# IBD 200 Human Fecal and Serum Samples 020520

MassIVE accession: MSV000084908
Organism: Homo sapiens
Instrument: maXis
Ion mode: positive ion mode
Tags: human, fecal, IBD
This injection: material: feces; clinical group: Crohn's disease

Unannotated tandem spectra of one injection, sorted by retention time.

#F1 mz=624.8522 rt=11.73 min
622.0295 100
623.0329 16
540.0091 13
226.9505 12
216.9245 9
477.9847 7
200.9530 5
158.9626 5
558.0130 4
90.9761 4
393.9722 4
209.0804 4
237.1106 4
227.9532 3
541.0103 3
455.9834 3
123.0416 2
211.0975 2

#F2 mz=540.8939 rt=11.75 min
200.9518 100
90.9767 16
123.0417 14
311.2999 12
158.9621 9
226.9504 9
83.0619 9
193.0836 8
237.1086 8
197.0771 8
205.0448 8
211.0904 8
209.0811 7
251.0932 7
256.2635 7
223.1310 6
181.0782 6
393.1888 6
295.1542 6
235.1306 6
124.0491 5
216.9204 5

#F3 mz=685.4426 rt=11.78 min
685.4351 100
226.9540 32
216.9217 14
123.0422 11
200.9526 9
218.9169 9
193.0810 8
352.7853 8
413.1742 8
177.0883 7
209.0776 7
683.3293 7
353.8992 7
274.8838 6
195.0987 6
311.1441 6
90.9780 6
309.1364 6
674.4929 6
683.6326 6
271.1150 6
151.0732 6

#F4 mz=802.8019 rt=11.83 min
226.9519 100
362.9219 20
253.1407 14
158.9633 11
216.9194 10
209.0762 9
394.8867 9
197.0786 8
800.6744 8
365.1963 8
800.6008 8
295.1537 7
298.9721 7
193.0841 7
498.9052 7
294.9406 7
799.7372 7
123.0417 6
253.1048 6
540.8944 6
507.2388 6
420.8864 6

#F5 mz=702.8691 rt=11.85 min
226.9521 100
362.9276 20
158.9637 18
430.9119 13
90.9767 9
200.9508 6
227.9521 5
123.0386 5
311.1488 5
294.9346 4
700.5627 4
295.1492 4
323.1352 4
251.0881 4
336.9268 3
197.0793 3
132.9887 3
700.3458 3
699.5345 3
277.1464 3
441.2116 3
357.1534 2

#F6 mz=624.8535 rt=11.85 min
622.0292 100
623.0314 21
226.9513 15
216.9231 9
540.0062 9
158.9651 6
90.9760 5
477.9967 4
455.9904 4
200.9550 3
475.9930 3
558.0200 3
218.9218 2
277.1403 2
293.1348 2
352.8955 2

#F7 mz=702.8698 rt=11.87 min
226.9526 100
158.9634 21
362.9258 19
294.9395 10
430.9167 8
227.9536 7
83.0610 6
90.9757 6
195.0976 5
255.1179 5
200.9522 5
237.1065 4
298.9749 4
282.1532 3
209.0802 3
123.0429 3
498.9082 3
251.1250 3
181.0830 3
700.5881 3
341.1571 3
233.1502 3

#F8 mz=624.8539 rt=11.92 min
622.0296 100
623.0341 15
226.9533 11
540.0081 10
158.9646 8
216.9254 7
200.9545 6
558.0201 5
475.9943 4
455.9909 4
218.9201 4
351.9580 3
90.9761 2
237.1103 2
413.9745 2

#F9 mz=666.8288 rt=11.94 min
226.9517 100
336.9249 16
137.0627 14
362.9319 12
394.8819 11
158.9642 11
295.1480 8
663.4599 8
664.4584 8
324.1526 7
351.1739 7
179.0734 7
327.1428 7
200.9521 7
552.3248 7
430.9106 7
197.0832 6
269.1362 6
252.1316 6
321.1638 6
349.1992 5
379.2115 5

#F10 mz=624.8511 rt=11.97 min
622.0298 100
623.0310 16
540.0068 11
226.9527 10
158.9643 5
218.9186 3
200.9513 3
331.9557 3
477.9917 3
216.9239 3
558.0186 2
211.0938 2

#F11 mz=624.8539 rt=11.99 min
622.0289 100
623.0317 17
540.0045 15
226.9523 14
558.0201 6
216.9201 5
158.9657 5
477.9881 5
393.9729 4
123.0417 3
331.9540 3
455.9906 3
218.9219 3
415.9748 3
475.9949 2
235.1292 2

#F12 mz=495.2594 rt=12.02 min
90.9770 100
158.9639 82
226.9519 24
123.0412 24
162.9983 13
495.2597 11
181.0822 10
295.1517 10
195.0974 9
197.0846 9
235.0977 8
293.1420 8
193.0840 8
493.2184 8
251.1218 8
237.1078 7
219.1324 7
227.9498 6
351.1678 6
251.0894 6
283.1150 6
321.1703 6

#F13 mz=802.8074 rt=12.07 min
226.9523 100
430.9094 24
362.9200 17
216.9200 16
158.9675 11
237.1200 10
200.9540 9
179.0687 8
326.8956 8
294.9446 7
151.0742 7
249.1144 7
397.2251 7
320.8567 6
325.1703 6
363.9343 6
281.1383 6
799.6771 6
381.1873 6
413.1494 6
387.1793 5
205.1053 5

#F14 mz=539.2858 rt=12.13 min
200.9532 100
64.9779 22
311.3006 18
237.1100 15
123.0415 13
537.2550 12
251.1222 11
277.1440 9
158.9636 7
179.0656 7
307.1554 7
90.9766 6
269.0742 6
193.0824 5
267.1284 5
268.9495 5
124.0470 5
253.1106 5
539.2786 5
260.1499 5
137.0968 4
209.1117 4

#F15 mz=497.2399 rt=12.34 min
158.9641 100
90.9766 82
226.9512 64
123.0414 24
193.0837 17
181.0823 16
237.1086 13
137.0584 9
83.0607 9
163.0665 8
177.0901 8
494.2341 8
235.1311 8
179.0670 7
209.0796 7
253.1070 7
125.0196 6
294.9352 6
495.2580 6
259.1286 6
293.1302 6
251.1302 6

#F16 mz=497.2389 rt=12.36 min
158.9642 100
90.9768 86
226.9512 45
123.0411 26
165.0527 12
177.0870 10
237.1106 9
495.2565 9
179.0694 8
181.0808 7
309.1632 7
291.1526 6
336.7984 6
245.0753 6
205.0852 6
267.1258 6
195.0993 6
269.1417 6
239.0908 5
308.8079 5
193.0466 5
211.0940 5

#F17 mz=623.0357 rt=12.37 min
623.0316 100
540.0035 62
226.9525 55
477.9883 35
216.9233 27
558.0182 23
90.9777 22
158.9633 21
218.9225 15
209.0762 12
475.9880 11
249.1075 10
237.1103 10
333.9465 10
541.0208 10
80.9476 9
193.0808 9
200.9532 9
413.9753 9
238.9952 9
331.9538 9
352.9427 9

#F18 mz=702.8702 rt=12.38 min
226.9520 100
362.9243 21
200.9516 14
227.9566 12
158.9633 11
294.9346 11
430.9129 11
90.9777 7
237.1106 6
700.6255 6
195.0978 5
137.0588 4
209.0776 4
699.5963 4
123.0408 3
253.1077 3
497.2831 3
162.9959 3
399.2032 3
181.0827 3
175.0360 3
363.9297 3

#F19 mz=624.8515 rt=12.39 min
622.0284 100
540.0043 17
623.0301 14
226.9510 10
216.9234 8
158.9660 6
477.9930 4
558.0136 4
90.9767 4
137.0584 4
200.9532 4
455.9842 3
415.9873 2
475.9961 2
541.0083 2

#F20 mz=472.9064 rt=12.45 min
200.9513 100
123.0424 12
471.2221 12
181.0819 10
336.9295 9
83.0609 8
193.0814 7
471.3394 6
375.2424 6
135.0021 6
413.2697 5
471.1795 5
158.9665 5

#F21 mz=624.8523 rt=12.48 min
622.0303 100
623.0323 18
540.0109 15
226.9531 11
216.9237 7
477.9933 5
158.9640 5
200.9523 4
558.0215 4
455.9934 3
137.0576 3
393.9727 3
415.9709 2

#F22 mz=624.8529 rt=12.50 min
622.0276 100
540.0070 14
623.0325 13
226.9528 12
158.9632 6
216.9237 6
200.9539 4
475.9967 3
477.9926 3
558.0175 3
541.0037 3
123.0400 3
415.9767 2
209.0756 2

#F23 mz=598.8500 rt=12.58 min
200.9515 100
226.9512 81
597.3301 27
596.3034 23
158.9633 20
336.9301 19
123.0396 17
394.8831 16
237.1090 14
197.0783 11
209.0769 11
251.1321 11
326.9009 10
596.6003 9
311.1384 9
235.1329 9
362.9248 8
282.9762 8
295.1504 8
181.0851 8
253.1352 8
253.1061 8

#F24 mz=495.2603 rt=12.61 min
158.9637 100
90.9766 47
226.9552 43
493.2290 22
179.0693 18
237.1113 15
121.0638 12
123.0419 11
193.0866 10
239.0955 8
293.1371 8
195.0983 7
205.0433 6
493.3278 6
253.1446 6
311.1198 6
293.1697 5
309.1700 5
277.1763 5
121.0261 5
267.1176 5
307.1463 5

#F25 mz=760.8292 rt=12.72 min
226.9522 100
352.8985 29
216.9226 26
362.9249 21
420.8819 17
137.0589 15
90.9772 11
158.9654 10
430.9156 10
294.9417 9
422.8846 9
757.6705 9
179.0659 9
123.0434 9
757.3640 8
354.8924 8
490.8725 8
195.0976 7
218.9250 7
311.1477 7
298.9652 7
237.1127 7

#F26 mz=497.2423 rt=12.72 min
158.9644 100
90.9770 94
226.9528 62
237.1101 18
123.0417 16
223.0922 12
181.0848 12
177.0909 9
293.1328 9
151.0727 8
159.9698 7
311.1475 7
179.0677 7
195.0992 7
235.1306 7
267.1171 6
209.0790 6
161.0165 5
235.0982 5
121.0634 5
137.0552 5
254.1458 5

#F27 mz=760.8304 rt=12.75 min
226.9520 100
216.9202 45
352.8989 42
200.9516 32
158.9651 30
420.8853 28
362.9219 18
422.8855 15
336.9263 13
197.0774 11
758.3961 11
758.6339 10
90.9766 10
284.9108 9
123.0421 9
430.9048 9
253.1435 9
137.0555 8
295.1584 8
237.1126 8
472.9034 7
488.8738 7

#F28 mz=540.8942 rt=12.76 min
200.9521 100
123.0398 19
256.2633 13
311.2896 12
64.9782 12
90.9776 9
226.9523 9
251.1297 9
209.0777 8
205.0454 8
165.0540 7
267.1180 7
336.9237 7
339.1459 6
539.3265 6
539.2945 5
235.1253 5
125.0238 5
169.0476 5
261.1178 5
137.0582 5
225.0859 5

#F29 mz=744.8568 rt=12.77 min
200.9529 100
336.9277 69
226.9514 43
404.9154 26
181.0850 15
137.0564 12
90.9766 11
123.0417 11
472.9013 11
193.0818 11
195.1051 10
362.9279 9
216.9207 9
742.6256 8
158.9639 8
255.1176 8
742.6761 7
83.0642 7
211.0923 7
741.6400 7
495.2082 7
179.0699 6

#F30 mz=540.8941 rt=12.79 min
200.9524 100
237.1072 15
158.9624 14
123.0413 12
181.0857 11
193.0840 11
64.9775 10
336.9283 9
197.0820 9
256.2675 8
226.9488 8
132.9873 7
205.0459 7
253.1052 7
295.1490 7
223.0905 7
201.9521 7
311.2930 7
311.1392 6
538.2617 6
312.3036 6
409.2130 6

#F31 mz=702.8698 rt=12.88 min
226.9522 100
158.9648 20
362.9276 17
294.9351 8
90.9784 4
430.9075 4
293.1426 4
227.9564 3
699.6216 3
123.0421 3
197.0799 3
263.1255 3
404.9091 2
671.3851 2
643.5323 2
125.0200 2

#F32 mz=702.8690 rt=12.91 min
226.9524 100
362.9264 27
158.9651 10
430.9108 9
90.9771 6
294.9398 5
137.0547 4
181.0841 3
267.1177 3
498.8985 3
230.9842 3
699.3996 3
295.1559 3
221.1125 3
207.0954 3
123.0416 3
313.1249 2
193.0829 2
380.9909 2
189.0524 2
200.9515 2
283.1107 2

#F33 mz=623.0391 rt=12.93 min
623.0311 100
540.0037 74
226.9512 67
216.9221 33
558.0173 23
477.9886 22
200.9523 17
393.9721 15
455.9825 13
351.9574 13
541.0109 13
413.9811 11
158.9665 10
251.1223 8
457.9964 7
218.9162 7
352.8955 6
476.0016 6
90.9777 6
329.9596 5
233.1130 5
411.9956 5

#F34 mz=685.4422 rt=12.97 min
685.4376 100
226.9523 14
683.6315 5
216.9240 5
200.9506 5
218.9185 5
90.9770 4
123.0408 3
311.1458 3
137.0566 3
243.9395 3
237.1111 2
683.4201 2
335.1291 2
201.0461 2
309.1638 2
83.0617 2
251.1195 2
311.0072 2
682.5391 2
197.0810 2
263.1237 2

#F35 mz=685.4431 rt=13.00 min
685.4357 100
226.9500 8
216.9233 4
683.6309 4
209.0792 2
158.9644 2
295.1502 2
218.9232 2
187.0356 2
164.0795 2
267.1223 2
90.9787 1
683.3516 1
137.0630 1
397.2173 1
683.4272 1
159.0398 1
323.1444 1
200.9472 1
124.0445 1
139.0798 1
191.0723 1

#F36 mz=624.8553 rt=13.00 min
622.0295 100
540.0074 16
226.9513 12
623.0323 12
200.9522 9
158.9651 8
477.9921 6
216.9222 6
558.0185 6
90.9759 5
475.9915 4
455.9851 4
197.0794 4
393.9737 4
415.9697 4
541.0079 3
323.1479 3
218.9189 2
352.8979 2

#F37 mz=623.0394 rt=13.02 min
540.0057 100
226.9501 64
558.0142 39
216.9243 32
477.9860 28
158.9634 25
200.9536 22
455.9884 20
90.9773 19
541.0121 16
393.9689 13
475.9926 12
197.0787 10
413.9818 10
542.0032 9
621.4715 8
478.9959 8
270.9949 7
415.9680 7
217.0838 7
287.9609 7
291.9367 7

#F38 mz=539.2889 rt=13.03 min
200.9528 100
256.2638 13
237.1099 10
64.9765 10
123.0411 10
181.0835 8
88.0769 8
209.0795 7
537.2502 7
226.9516 7
409.2272 7
281.1410 7
184.9004 6
250.9652 6
407.2098 6
195.1044 6
250.1799 6
283.2629 5
158.9659 5
138.0658 5
277.1403 5
294.1394 5

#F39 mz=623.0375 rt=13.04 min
623.0304 100
226.9521 73
540.0079 55
477.9880 31
158.9643 30
200.9513 29
216.9232 23
90.9770 23
558.0233 17
123.0413 17
393.9722 15
415.9726 15
455.9905 12
331.9585 11
475.9973 10
541.0154 10
352.9045 10
559.0255 9
249.1523 8
248.9149 8
274.9332 7
413.9775 7

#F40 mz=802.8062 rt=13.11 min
226.9519 100
200.9520 37
430.9117 28
158.9642 23
362.9303 15
394.8886 13
227.9542 9
530.8525 8
420.8815 8
295.1547 7
336.9236 6
624.8828 6
326.8992 6
205.0433 5
431.9211 5
462.8855 5

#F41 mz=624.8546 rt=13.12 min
622.0296 100
623.0325 21
226.9529 11
540.0073 8
216.9203 5
90.9764 4
200.9545 4
158.9630 4
477.9869 3
558.0146 3
415.9720 2

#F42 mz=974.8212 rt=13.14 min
430.9157 100
226.9525 88
362.9244 74
498.9023 49
566.8920 45
634.8794 21
431.9153 19
702.8735 19
294.9388 15
158.9655 11
770.8419 8
311.1476 7
632.7902 6
568.8954 6
404.9206 6
90.9766 5
563.8611 5
624.8460 5
363.9358 5
499.9100 5
189.0220 5
367.1586 5

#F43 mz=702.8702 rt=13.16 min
226.9518 100
362.9253 21
158.9642 16
430.9153 13
294.9411 6
363.9295 4
90.9766 4
227.9588 3
200.9500 2

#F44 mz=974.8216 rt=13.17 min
430.9137 100
226.9528 69
566.8893 46
362.9273 44
498.9009 30
702.8629 23
634.8738 20
158.9644 9
770.8541 8
404.9154 7
431.9207 6
227.9540 6
90.9773 4
906.8233 4
294.9399 4
363.9324 4
500.9069 3
776.8110 3
499.9102 3
838.8355 3
336.9265 3
572.8490 3

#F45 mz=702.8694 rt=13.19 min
226.9521 100
158.9642 15
362.9269 15
294.9395 7
90.9767 7
430.9164 5
227.9560 4

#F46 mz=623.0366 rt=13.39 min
623.0328 100
540.0056 99
477.9894 40
558.0165 31
455.9882 19
393.9725 17
475.9928 14
413.9745 12
541.0110 12
415.9747 11
331.9585 8
457.9861 7
351.9580 6
559.0188 5
290.9285 5
269.9382 4
602.0189 4
125.9925 4
